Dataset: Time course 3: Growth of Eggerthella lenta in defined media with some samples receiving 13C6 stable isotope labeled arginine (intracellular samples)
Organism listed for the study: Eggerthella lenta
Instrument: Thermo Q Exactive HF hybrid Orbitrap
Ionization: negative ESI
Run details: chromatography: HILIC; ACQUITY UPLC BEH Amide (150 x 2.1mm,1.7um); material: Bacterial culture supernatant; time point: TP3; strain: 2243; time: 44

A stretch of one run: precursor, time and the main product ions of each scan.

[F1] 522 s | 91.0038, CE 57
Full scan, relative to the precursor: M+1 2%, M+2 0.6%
MZ = [53.4259,61.8213,81.3921]
y = [94,91,100]

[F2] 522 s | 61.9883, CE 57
MZ = [61.9883]
y = [100]

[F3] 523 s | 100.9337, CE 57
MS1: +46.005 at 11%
MZ = [93.1007,93.9230,100.9327]
y = [54,57,100]

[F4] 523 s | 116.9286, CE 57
MZ = [73.0296,99.0088,99.9259,100.9260,116.9286]
y = [21,2,70,3,100]

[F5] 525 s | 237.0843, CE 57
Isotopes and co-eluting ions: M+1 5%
MZ = [61.9883]
y = [100]

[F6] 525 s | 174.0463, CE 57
MZ = [131.0827]
y = [100]

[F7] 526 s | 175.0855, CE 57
MZ = [131.0827,132.0865,133.0874]
y = [29,100,4]

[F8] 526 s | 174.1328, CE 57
MZ = [131.0826]
y = [100]

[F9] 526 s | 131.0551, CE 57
MZ = [83.0617,85.0768,104.9186,113.0721,131.0589]
y = [100,42,32,48,76]

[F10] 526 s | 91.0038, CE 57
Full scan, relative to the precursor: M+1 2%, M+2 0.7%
MZ = [51.9087,51.9358,51.9727,54.0480,55.0602,58.0382,67.0567,72.8815,79.9577,83.8707]
y = [77,70,77,92,82,100,72,86,87,96]

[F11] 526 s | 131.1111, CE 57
MZ = [83.0613,85.0770,107.8941,113.0722]
y = [100,46,42,64]

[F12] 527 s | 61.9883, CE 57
MZ = [61.9883]
y = [100]

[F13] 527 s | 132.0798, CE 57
MZ = [51.7166,56.2747,115.9206,116.4490]
y = [15,17,100,15]

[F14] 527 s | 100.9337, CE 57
MZ = [89.0809,100.9332]
y = [53,100]

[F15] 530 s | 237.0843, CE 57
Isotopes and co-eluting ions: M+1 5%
MZ = [61.9883]
y = [100]

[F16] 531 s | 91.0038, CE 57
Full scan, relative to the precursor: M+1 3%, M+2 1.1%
MZ = [60.7529,79.5647,87.8767]
y = [87,97,100]

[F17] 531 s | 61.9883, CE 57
MZ = [61.9883]
y = [100]

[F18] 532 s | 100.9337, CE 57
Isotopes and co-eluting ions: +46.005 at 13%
MZ = [61.9867,71.0402,84.9706,90.1065,100.9332]
y = [54,63,54,55,100]

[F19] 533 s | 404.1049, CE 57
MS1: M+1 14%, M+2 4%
MZ = [61.9883]
y = [100]

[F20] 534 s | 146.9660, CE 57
MZ = [61.9883,102.9491,123.9462]
y = [100,6,9]

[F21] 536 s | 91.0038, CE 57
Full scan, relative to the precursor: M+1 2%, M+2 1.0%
MZ = [53.0971,68.9713,75.0907]
y = [87,82,100]

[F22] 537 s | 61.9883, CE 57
MZ = [61.9883]
y = [100]

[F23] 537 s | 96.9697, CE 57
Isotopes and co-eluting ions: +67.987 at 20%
MZ = [78.9591,79.9571,96.9698]
y = [100,3,10]

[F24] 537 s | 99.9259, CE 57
MZ = [79.5148,88.2059,89.6050,93.5014,94.5279,99.9259]
y = [1,1,1,1,1,100]

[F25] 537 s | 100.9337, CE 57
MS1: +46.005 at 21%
MZ = [99.9258,99.9469,100.9261,100.9334,100.9460,100.9608]
y = [100,1,5,1,1,1]

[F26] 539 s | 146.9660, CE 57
MZ = [61.9883]
y = [100]

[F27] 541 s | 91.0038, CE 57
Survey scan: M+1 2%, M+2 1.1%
MZ = [55.5332,60.0024,63.6918,75.7983]
y = [98,100,99,94]

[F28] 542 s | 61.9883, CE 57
MZ = [61.9883]
y = [100]

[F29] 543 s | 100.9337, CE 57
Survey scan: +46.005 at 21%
MZ = [99.9051,99.9259,100.9263,100.9332,100.9608]
y = [1,100,5,1,1]

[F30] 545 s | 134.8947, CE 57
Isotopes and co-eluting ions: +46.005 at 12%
MZ = [75.0090,99.9257,134.8948]
y = [11,21,100]

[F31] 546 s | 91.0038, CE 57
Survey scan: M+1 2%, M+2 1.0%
MZ = [82.3747]
y = [100]

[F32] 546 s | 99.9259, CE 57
MZ = [57.4042,59.9005,99.9259]
y = [1,1,100]

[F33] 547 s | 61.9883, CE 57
MZ = [61.9883]
y = [100]

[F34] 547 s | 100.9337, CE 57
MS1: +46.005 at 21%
MZ = [50.9152,100.9331]
y = [40,100]

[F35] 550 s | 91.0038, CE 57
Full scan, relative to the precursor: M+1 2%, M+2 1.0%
MZ = [54.5790,66.8912,79.0852,84.2827]
y = [66,85,100,79]

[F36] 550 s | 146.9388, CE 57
MZ = [61.9883]
y = [100]

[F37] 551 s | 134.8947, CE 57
MZ = [60.0863,72.9933,75.0089,99.9258,134.8948]
y = [3,3,13,22,100]

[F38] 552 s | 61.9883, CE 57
MZ = [61.9883]
y = [100]

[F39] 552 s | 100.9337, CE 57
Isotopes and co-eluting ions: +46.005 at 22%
MZ = [72.0279]
y = [100]

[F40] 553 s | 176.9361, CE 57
MZ = [78.9591,158.9255,176.9361]
y = [100,16,16]

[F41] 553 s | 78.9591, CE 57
MZ = [62.9641,78.9591]
y = [1,100]

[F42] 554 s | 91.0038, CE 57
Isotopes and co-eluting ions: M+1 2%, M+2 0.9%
MZ = [56.1590,82.2562]
y = [100,97]

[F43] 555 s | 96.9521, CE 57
MZ = [78.9591]
y = [100]

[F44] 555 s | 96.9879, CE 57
MZ = [78.9591]
y = [100]

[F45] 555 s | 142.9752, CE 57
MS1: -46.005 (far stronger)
MZ = [52.6223,74.2625,84.9084,108.1476,122.9254,124.1994,129.5734,135.3569]
y = [87,92,87,74,84,76,100,79]

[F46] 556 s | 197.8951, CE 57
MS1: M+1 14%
MZ = [78.9591,100.9257,117.9290,197.8952]
y = [68,3,5,100]

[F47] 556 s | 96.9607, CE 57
MZ = [78.9591]
y = [100]

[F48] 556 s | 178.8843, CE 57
MZ = [78.9591,80.9634]
y = [100,5]

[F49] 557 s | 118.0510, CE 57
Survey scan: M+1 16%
MZ = [72.0093,74.0247,74.0329,100.9260]
y = [70,100,28,74]

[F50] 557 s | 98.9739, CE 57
MZ = [78.9591,80.9634,98.9738]
y = [35,100,16]

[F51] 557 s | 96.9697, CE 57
MZ = [78.9591,96.9697]
y = [100,12]

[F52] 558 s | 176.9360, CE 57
MZ = [78.9591,158.9254,176.9360]
y = [100,17,18]

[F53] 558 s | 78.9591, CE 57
MZ = [62.9641,78.9591]
y = [1,100]

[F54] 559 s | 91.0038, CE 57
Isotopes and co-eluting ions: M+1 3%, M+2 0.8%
MZ = [56.0653,58.9529,59.9883,61.0312,62.0443,64.0187,66.9301,70.9461,77.0087,82.1001]
y = [81,88,88,100,77,89,93,87,85,93]

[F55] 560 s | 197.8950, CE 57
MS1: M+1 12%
MZ = [78.9591,100.9260,117.9287,197.8952]
y = [71,4,6,100]

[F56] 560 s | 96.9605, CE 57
MZ = [78.9591]
y = [100]

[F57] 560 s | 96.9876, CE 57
MZ = [78.9591]
y = [100]

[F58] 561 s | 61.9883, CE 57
MZ = [61.9883]
y = [100]

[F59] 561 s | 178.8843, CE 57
MZ = [78.9591]
y = [100]

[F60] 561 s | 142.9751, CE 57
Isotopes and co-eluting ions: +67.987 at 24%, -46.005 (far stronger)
MZ = [51.6435,97.9032]
y = [83,100]

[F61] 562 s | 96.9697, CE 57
MZ = [78.9591,96.9697]
y = [100,12]

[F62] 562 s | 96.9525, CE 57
MZ = [78.9591]
y = [100]

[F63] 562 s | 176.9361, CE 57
MZ = [78.9591,158.9254,176.9359]
y = [100,16,15]

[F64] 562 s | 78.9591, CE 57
MZ = [62.9641,78.9591]
y = [1,100]

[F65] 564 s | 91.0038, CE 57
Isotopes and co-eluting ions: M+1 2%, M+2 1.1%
MZ = [65.0074,73.4771,82.5283]
y = [85,88,100]

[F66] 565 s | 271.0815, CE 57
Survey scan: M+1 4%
MZ = [78.9591,96.9697]
y = [73,100]

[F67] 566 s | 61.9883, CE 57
MZ = [61.9883]
y = [100]

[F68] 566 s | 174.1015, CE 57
MZ = [131.0827,132.0865,133.0874,157.0818]
y = [35,100,4,5]

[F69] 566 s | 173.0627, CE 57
MZ = [131.0827,156.0778]
y = [100,4]

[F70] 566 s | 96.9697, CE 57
MZ = [78.9591,96.9697]
y = [100,11]

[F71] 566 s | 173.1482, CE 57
MZ = [131.0827,156.0780]
y = [100,4]

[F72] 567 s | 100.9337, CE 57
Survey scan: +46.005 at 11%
MZ = [57.0383,59.2081]
y = [100,83]

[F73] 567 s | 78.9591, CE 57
MZ = [62.9641,78.9591]
y = [1,100]

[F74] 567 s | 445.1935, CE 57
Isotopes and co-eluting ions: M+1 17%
MZ = [78.9592,96.9698,271.0813]
y = [76,100,22]

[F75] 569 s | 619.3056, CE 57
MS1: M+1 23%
MZ = [78.9591,96.9697,271.0817]
y = [89,100,70]

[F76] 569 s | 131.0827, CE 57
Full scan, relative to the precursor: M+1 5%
MZ = [83.0614,131.0827]
y = [1,100]

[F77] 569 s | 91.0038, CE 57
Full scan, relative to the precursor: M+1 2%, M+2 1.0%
MZ = [50.8284,56.7561,58.5971,65.0597]
y = [93,95,88,100]

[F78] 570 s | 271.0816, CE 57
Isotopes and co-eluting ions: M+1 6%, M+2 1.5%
MZ = [78.9591,96.9697]
y = [77,100]

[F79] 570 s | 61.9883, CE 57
MZ = [61.9883]
y = [100]

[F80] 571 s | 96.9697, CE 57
MZ = [78.9591,96.9697]
y = [100,13]

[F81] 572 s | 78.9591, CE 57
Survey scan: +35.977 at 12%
MZ = [62.9641,78.9591]
y = [1,100]

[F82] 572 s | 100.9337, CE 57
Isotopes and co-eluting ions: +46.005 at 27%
MZ = [99.9259,100.9259,100.9329,100.9459]
y = [100,4,2,2]

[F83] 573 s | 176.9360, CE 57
MZ = [78.9591,158.9255,176.9360]
y = [100,17,15]

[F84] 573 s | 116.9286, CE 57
MZ = [73.0295,99.9259,100.9260,116.9286]
y = [19,70,3,100]

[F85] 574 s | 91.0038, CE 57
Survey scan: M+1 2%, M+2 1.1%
MZ = [53.9446,55.9537,61.0628,62.0348,63.0609,63.9774,65.0437,66.8959,71.8974,84.0691]
y = [80,76,82,83,93,89,84,96,100,80]

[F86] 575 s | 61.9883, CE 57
MZ = [61.9883]
y = [100]

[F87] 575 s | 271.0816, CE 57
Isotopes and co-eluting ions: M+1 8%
MZ = [78.9591,96.9697]
y = [68,100]

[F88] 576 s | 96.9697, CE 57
MZ = [78.9591,96.9697]
y = [100,12]

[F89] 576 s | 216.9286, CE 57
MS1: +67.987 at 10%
MZ = [78.9591,96.9697,198.9183]
y = [100,85,14]

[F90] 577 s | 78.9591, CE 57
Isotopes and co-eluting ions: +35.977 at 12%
MZ = [62.9641,78.9591]
y = [1,100]

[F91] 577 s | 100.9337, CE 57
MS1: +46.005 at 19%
MZ = [64.0101,100.9332]
y = [61,100]
